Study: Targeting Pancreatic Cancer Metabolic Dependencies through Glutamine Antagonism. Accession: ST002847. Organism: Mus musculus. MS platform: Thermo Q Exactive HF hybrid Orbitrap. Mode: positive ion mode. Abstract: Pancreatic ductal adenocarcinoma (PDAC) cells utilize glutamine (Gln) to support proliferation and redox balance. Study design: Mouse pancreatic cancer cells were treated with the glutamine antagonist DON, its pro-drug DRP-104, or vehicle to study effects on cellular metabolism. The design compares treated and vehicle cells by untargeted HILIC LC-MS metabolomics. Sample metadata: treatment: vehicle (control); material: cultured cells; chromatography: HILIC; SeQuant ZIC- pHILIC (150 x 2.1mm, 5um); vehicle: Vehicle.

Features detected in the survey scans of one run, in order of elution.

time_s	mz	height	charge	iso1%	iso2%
735	201.087	5.5e4	-	-	-
735	126.055	4.9e4	-	-	-
735	139.050	4.4e4	-	-	-
735	721.592	4.1e4	-	-	-
735	150.014	3.7e4	-	-	-
736	168.069	1.7e5	-	-	-
736	195.002	6.2e4	-	-	-
736	171.138	4.0e4	-	-	-
736	77.991	3.5e4	-	-	-
738	121.913	2.1e5	-	-	-
738	121.892	1.6e5	-	-	-
738	172.116	8.4e4	-	-	-
738	245.060	7.3e4	-	-	-
738	327.007	6.6e4	-	-	-
738	184.171	4.9e4	-	-	-
738	313.175	4.3e4	-	-	-
738	129.066	4.3e4	-	-	-
738	184.126	4.0e4	-	-	-
739	78.013	1.6e5	-	-	-
739	173.021	1.4e5	-	-	-
739	184.666	1.4e5	-	-	-
739	436.073	1.2e5	-	-	-
739	184.617	1.0e5	-	-	-
739	458.055	3.5e4	-	-	-
740	250.093	1.7e5	-	-	-
740	365.104	1.0e5	-	-	-
740	298.096	6.4e4	-	-	-
740	132.102	4.7e4	-	-	-
740	120.966	3.8e4	-	-	-
740	330.985	3.6e4	-	-	-
740	324.045	3.5e4	-	-	-
741	176.961	1.1e5	-	-	-
741	212.040	1.0e5	-	-	-
741	274.990	7.7e4	-	-	-
741	464.095	3.7e4	-	-	-
741	190.107	3.6e4	-	-	-
743	136.062	1.8e5	-	-	-
743	253.008	1.4e5	-	-	-
743	78.014	1.2e5	-	-	-
743	121.936	9.8e4	-	-	-
743	78.037	9.2e4	-	-	-
743	420.118	5.6e4	-	-	-
743	124.087	5.4e4	-	-	-
743	228.037	4.1e4	-	-	-
743	703.573	4.1e4	-	-	-
743	184.114	3.9e4	-	-	-
743	166.027	3.8e4	-	-	-
743	96.064	3.4e4	-	-	-
744	121.893	1.2e5	-	-	-
744	360.149	1.1e5	-	-	-
744	78.025	1.1e5	-	-	-
744	219.098	1.0e5	-	-	-
744	315.079	8.7e4	-	-	-
744	78.048	5.2e4	-	-	-
744	275.052	5.0e4	-	-	-
745	284.052	1.2e5	-	-	-
745	78.037	1.2e5	-	-	-
745	302.063	5.1e4	-	-	-
747	205.082	2.3e5	-	-	-
747	147.984	6.5e4	-	-	-
747	347.024	4.3e4	-	-	-
747	187.081	3.9e4	-	-	-
747	280.263	3.5e4	-	-	-
748	325.042	2.0e5	-	-	-
748	337.040	1.9e5	-	-	-
748	121.916	1.4e5	-	-	-
748	249.108	8.6e4	-	-	-
748	78.016	6.1e4	-	-	-
748	257.149	5.1e4	-	-	-
748	293.097	5.0e4	-	-	-
748	211.983	4.3e4	-	-	-
748	395.108	4.1e4	-	-	-
750	97.029	1.4e5	-	-	-
750	609.090	1.0e5	-	-	-
750	78.025	9.2e4	-	-	-
750	130.967	5.3e4	-	-	-
750	428.178	4.9e4	-	-	-
750	631.071	3.6e4	-	-	-
751	456.199	9.7e4	-	-	-
751	426.990	3.8e4	-	-	-
752	216.014	7.3e4	-	-	-
752	96.045	6.8e4	-	-	-
752	218.150	6.3e4	-	-	-
752	212.827	4.6e4	-	-	-
752	234.024	4.1e4	-	-	-
752	213.041	4.0e4	-	-	-
753	246.116	1.9e5	-	-	-
753	630.068	1.4e5	-	-	-
753	184.617	8.0e4	-	-	-
753	405.008	6.3e4	-	-	-
753	423.130	6.0e4	-	-	-
753	211.425	5.4e4	-	-	-
753	290.019	5.3e4	-	-	-
753	212.768	4.5e4	-	-	-
753	198.124	4.2e4	-	-	-
753	652.050	3.9e4	-	-	-
753	316.061	3.9e4	-	-	-
755	78.037	6.9e4	-	-	-
755	487.665	6.3e4	-	-	-
755	429.039	5.2e4	-	-	-
755	748.617	4.3e4	-	-	-
755	121.920	4.1e4	-	-	-
756	144.066	9.4e4	-	-	-
756	78.014	8.7e4	-	-	-
756	274.091	5.9e4	-	-	-
756	212.829	4.5e4	-	-	-
756	292.102	3.8e4	-	-	-
757	103.026	2.0e5	-	-	-
757	78.037	8.6e4	-	-	-
757	282.034	6.2e4	-	-	-
757	184.839	4.3e4	-	-	-
757	205.090	4.2e4	-	-	-
757	195.042	3.6e4	-	-	-
759	100.022	2.4e5	-	-	-
759	149.031	1.7e5	-	-	-
759	615.152	1.4e5	1	21	-
759	121.892	9.8e4	-	-	-
759	218.021	8.9e4	-	-	-
759	228.196	8.1e4	-	-	-
759	195.036	7.5e4	-	-	-
759	346.040	5.5e4	-	-	-
759	78.015	4.4e4	-	-	-
759	620.099	4.2e4	-	-	-
759	152.030	3.9e4	-	-	-
759	637.134	3.9e4	-	-	-
759	238.092	3.8e4	-	-	-
760	121.893	1.0e5	-	-	-
760	78.037	8.5e4	-	-	-
760	214.014	8.2e4	-	-	-
760	114.066	4.7e4	-	-	-
760	376.052	4.6e4	-	-	-
760	212.126	3.6e4	-	-	-
761	184.119	2.0e5	-	-	-
761	689.125	4.0e4	-	-	-
761	99.056	3.8e4	-	-	-
762	140.011	2.4e5	-	-	-
762	212.152	1.5e5	-	-	-
762	248.982	1.2e5	-	-	-
762	152.995	3.7e4	-	-	-
764	121.914	1.1e5	-	-	-
764	748.620	3.9e4	-	-	-
765	176.961	1.9e5	-	-	-
765	270.964	1.4e5	-	-	-
765	384.966	6.9e4	-	-	-
765	450.017	5.8e4	-	-	-
765	503.122	4.4e4	-	-	-
765	210.998	4.0e4	-	-	-
766	404.074	3.5e4	-	-	-
768	214.969	2.3e5	-	-	-
769	282.118	1.8e5	-	-	-
769	191.066	1.3e5	-	-	-
769	442.184	6.8e4	-	-	-
769	568.183	6.2e4	1	35	-
769	689.046	3.5e4	-	-	-
770	304.099	1.3e5	-	-	-
770	275.171	7.6e4	-	-	-
770	347.167	4.4e4	-	-	-
771	213.048	6.5e4	-	-	-
773	132.102	3.7e4	-	-	-
776	262.151	2.4e5	-	-	-
776	106.087	2.0e5	-	-	-
776	262.103	1.8e5	-	-	-
776	730.235	8.0e4	1	30	-
777	274.990	1.2e5	-	-	-
777	330.985	8.3e4	-	-	-
777	115.039	3.5e4	-	-	-
778	128.954	1.2e5	-	-	-
778	212.150	9.7e4	-	-	-
778	121.914	6.4e4	-	-	-
778	78.014	3.8e4	-	-	-
780	231.026	1.4e5	-	-	-
780	289.161	9.6e4	-	-	-
780	346.046	3.5e4	-	-	-
781	303.177	1.4e5	1	10	-
781	445.163	4.3e4	-	-	-
781	146.165	3.7e4	-	-	-
782	235.092	1.2e5	-	-	-
782	88.076	1.2e5	-	-	-
782	261.155	9.0e4	-	-	-
782	234.144	8.8e4	-	-	-
782	464.094	5.9e4	-	-	-
782	279.685	4.3e4	-	-	-
784	121.912	7.8e4	-	-	-
784	293.083	4.8e4	-	-	-
785	151.061	3.9e4	-	-	-
786	379.036	1.3e5	-	-	-
786	152.057	8.5e4	-	-	-
786	532.186	8.1e4	1	20	-
786	213.015	7.5e4	-	-	-
786	121.933	5.6e4	-	-	-
786	319.160	5.1e4	-	-	-
786	121.889	4.7e4	-	-	-
786	78.013	4.6e4	-	-	-
786	241.031	4.5e4	-	-	-
786	587.073	4.3e4	-	-	-
786	420.118	3.7e4	-	-	-
787	204.134	5.3e4	-	-	-
787	346.040	5.1e4	-	-	-
789	212.151	1.6e5	-	-	-
789	78.012	6.3e4	-	-	-
789	435.031	3.5e4	-	-	-
790	324.058	1.5e5	-	-	-
790	568.142	8.5e4	-	-	-
790	78.035	6.7e4	-	-	-
790	248.087	4.5e4	-	-	-
792	373.029	2.2e5	-	-	-
792	691.120	2.0e5	1	25	-
792	212.041	1.3e5	-	-	-
792	338.075	1.3e5	-	-	-
792	413.050	8.2e4	-	-	-
792	217.082	7.6e4	-	-	-
792	121.890	7.5e4	-	-	-
792	184.029	7.3e4	-	-	-
792	758.972	6.7e4	-	-	-
792	121.935	5.6e4	-	-	-
792	669.139	5.1e4	-	-	-
792	713.101	4.8e4	-	-	-
792	233.059	4.7e4	-	-	-
792	232.141	4.2e4	-	-	-
792	78.036	3.7e4	-	-	-
792	244.190	3.7e4	-	-	-
793	261.036	2.3e5	-	-	-
793	947.961	1.3e5	1	84	-
793	221.077	1.1e5	-	-	-
793	121.912	9.0e4	-	-	-
793	78.013	7.1e4	-	-	-
793	78.024	5.8e4	-	-	-
793	949.215	5.8e4	-	-	-
793	617.083	5.2e4	-	-	-
793	487.655	4.5e4	-	-	-
793	211.425	4.4e4	-	-	-
793	310.095	4.2e4	-	-	-
793	211.984	4.1e4	-	-	-
794	948.713	1.8e5	-	-	-
794	212.039	1.6e5	-	-	-
794	380.130	1.0e5	-	-	-
794	121.934	7.1e4	-	-	-
794	173.021	5.3e4	-	-	-
794	78.036	5.0e4	-	-	-
794	244.092	4.1e4	-	-	-
794	171.138	3.7e4	-	-	-
794	241.154	3.6e4	-	-	-
796	758.771	5.5e4	-	-	-
796	78.036	5.4e4	-	-	-
796	212.127	3.9e4	-	-	-
797	759.171	5.8e4	-	-	-
798	81.034	6.9e4	-	-	-
798	121.891	5.2e4	-	-	-
800	207.005	5.5e4	-	-	-
801	212.152	1.4e5	-	-	-
801	121.912	5.4e4	-	-	-
801	831.277	4.1e4	-	-	-
802	212.040	1.1e5	-	-	-
806	416.859	1.6e5	-	-	-
806	438.841	7.1e4	-	-	-
808	358.875	7.2e4	-	-	-
808	121.935	5.2e4	-	-	-
808	78.013	4.5e4	-	-	-
808	130.967	4.4e4	-	-	-
809	225.015	8.3e4	-	-	-
809	759.571	3.8e4	-	-	-
810	336.893	2.3e5	-	-	-
810	283.018	2.3e5	-	-	-
810	121.891	5.3e4	-	-	-
810	127.039	4.0e4	-	-	-
811	278.909	9.7e4	-	-	-
811	198.097	9.5e4	-	-	-
811	273.036	8.1e4	-	-	-
811	121.913	6.6e4	-	-	-
811	396.860	6.0e4	-	-	-
811	113.108	5.9e4	-	-	-
811	211.983	4.0e4	-	-	-
813	948.212	2.4e5	-	-	-
813	268.103	8.9e4	-	-	-
813	313.029	5.4e4	-	-	-
813	78.036	5.1e4	-	-	-
813	237.015	4.6e4	-	-	-
813	276.155	3.9e4	-	-	-
814	219.005	1.4e5	-	-	-
814	316.894	4.1e4	-	-	-
814	777.632	3.7e4	-	-	-
815	192.987	3.7e4	-	-	-
816	171.005	1.2e5	-	-	-
816	78.025	3.5e4	-	-	-
816	418.841	3.4e4	-	-	-
818	121.892	5.2e4	-	-	-
818	198.944	4.2e4	-	-	-
819	778.131	6.0e4	2	47	-
819	121.937	5.2e4	-	-	-
819	78.037	4.7e4	-	-	-
820	121.916	6.6e4	-	-	-
820	78.025	4.4e4	-	-	-
822	121.936	4.8e4	-	-	-
822	212.207	4.5e4	-	-	-
822	194.118	3.8e4	-	-	-
823	205.082	1.6e5	-	-	-
823	97.029	1.4e5	-	-	-
823	121.913	6.5e4	-	-	-
823	212.208	3.9e4	-	-	-
823	223.074	3.9e4	-	-	-
823	748.618	3.5e4	-	-	-
824	212.039	1.7e5	-	-	-
824	121.914	6.3e4	-	-	-
824	304.161	5.1e4	-	-	-
824	121.893	4.4e4	-	-	-
825	777.882	6.4e4	-	-	-
827	584.087	2.3e5	1	17	-
827	329.076	4.6e4	-	-	-
828	97.029	1.3e5	-	-	-
828	589.042	1.3e5	1	19	-
828	78.014	4.9e4	-	-	-
829	121.893	5.1e4	-	-	-
829	211.365	4.4e4	-	-	-
829	78.014	4.2e4	-	-	-
829	212.828	4.2e4	-	-	-
831	78.036	4.4e4	-	-	-
832	212.039	1.6e5	-	-	-
832	103.956	1.3e5	-	-	-
832	426.990	7.9e4	-	-	-
834	212.038	1.1e5	-	-	-
834	121.938	4.6e4	-	-	-
834	348.069	4.4e4	-	-	-
834	244.191	3.7e4	-	-	-
836	239.139	7.2e4	-	-	-
836	380.857	5.2e4	-	-	-
836	211.984	4.2e4	-	-	-
837	176.961	2.4e5	-	-	-
839	191.066	1.3e5	-	-	-
839	152.057	1.1e5	-	-	-
839	78.013	4.4e4	-	-	-
842	121.915	4.9e4	-	-	-
842	121.893	4.4e4	-	-	-
843	364.064	2.4e5	-	-	-
845	212.152	1.5e5	-	-	-
845	417.006	1.0e5	-	-	-
845	121.937	4.9e4	-	-	-
845	412.050	4.4e4	-	-	-
846	180.045	2.2e5	-	-	-
846	78.014	4.3e4	-	-	-
846	355.287	3.6e4	-	-	-
848	258.662	4.0e4	-	-	-
850	140.011	9.2e4	-	-	-
850	274.014	3.8e4	-	-	-
851	109.029	1.1e5	-	-	-
852	278.063	7.7e4	-	-	-
852	298.992	6.1e4	-	-	-
852	521.065	5.2e4	-	-	-
852	372.544	4.9e4	-	-	-
852	78.037	4.7e4	-	-	-
852	306.094	4.5e4	-	-	-
852	360.995	3.8e4	-	-	-
854	278.021	3.8e4	-	-	-
854	744.081	3.7e4	-	-	-
854	494.105	3.5e4	-	-	-
855	84.045	5.4e4	-	-	-
855	305.000	5.1e4	-	-	-
856	431.101	1.3e5	-	-	-
856	212.149	8.4e4	-	-	-
856	831.112	3.7e4	-	-	-
858	148.060	4.5e4	-	-	-
861	237.911	5.2e4	-	-	-
861	485.111	3.5e4	-	-	-
864	618.321	3.7e4	-	-	-
865	212.038	1.1e5	-	-	-
867	380.857	5.0e4	-	-	-
867	254.938	4.1e4	-	-	-
868	145.985	1.9e5	-	-	-
868	198.943	6.9e4	-	-	-
868	300.891	6.4e4	-	-	-
868	121.966	6.2e4	-	-	-
868	111.056	3.9e4	-	-	-
869	164.930	4.6e4	-	-	-
872	104.126	8.5e4	-	-	-
872	220.925	5.7e4	-	-	-
873	104.088	1.2e5	-	-	-
873	508.001	9.6e4	-	-	-
873	187.000	6.3e4	-	-	-
873	262.906	5.6e4	-	-	-
873	121.936	4.9e4	-	-	-
873	78.014	4.6e4	-	-	-
875	88.076	1.3e5	-	-	-
876	212.151	1.2e5	-	-	-
876	212.041	4.4e4	-	-	-
877	121.914	9.3e4	-	-	-
877	404.024	8.6e4	-	-	-
877	104.145	8.0e4	-	-	-
877	340.080	7.3e4	-	-	-
877	78.036	6.5e4	-	-	-
877	78.025	5.8e4	-	-	-
877	208.982	5.3e4	-	-	-
878	618.072	1.0e5	-	-	-
878	121.936	7.3e4	-	-	-
878	121.891	7.1e4	-	-	-
878	78.035	6.6e4	-	-	-
880	121.912	8.9e4	-	-	-
880	104.145	8.8e4	-	-	-
880	147.983	6.4e4	-	-	-
880	78.034	5.3e4	-	-	-
880	78.024	5.2e4	-	-	-
881	104.068	1.3e5	-	-	-
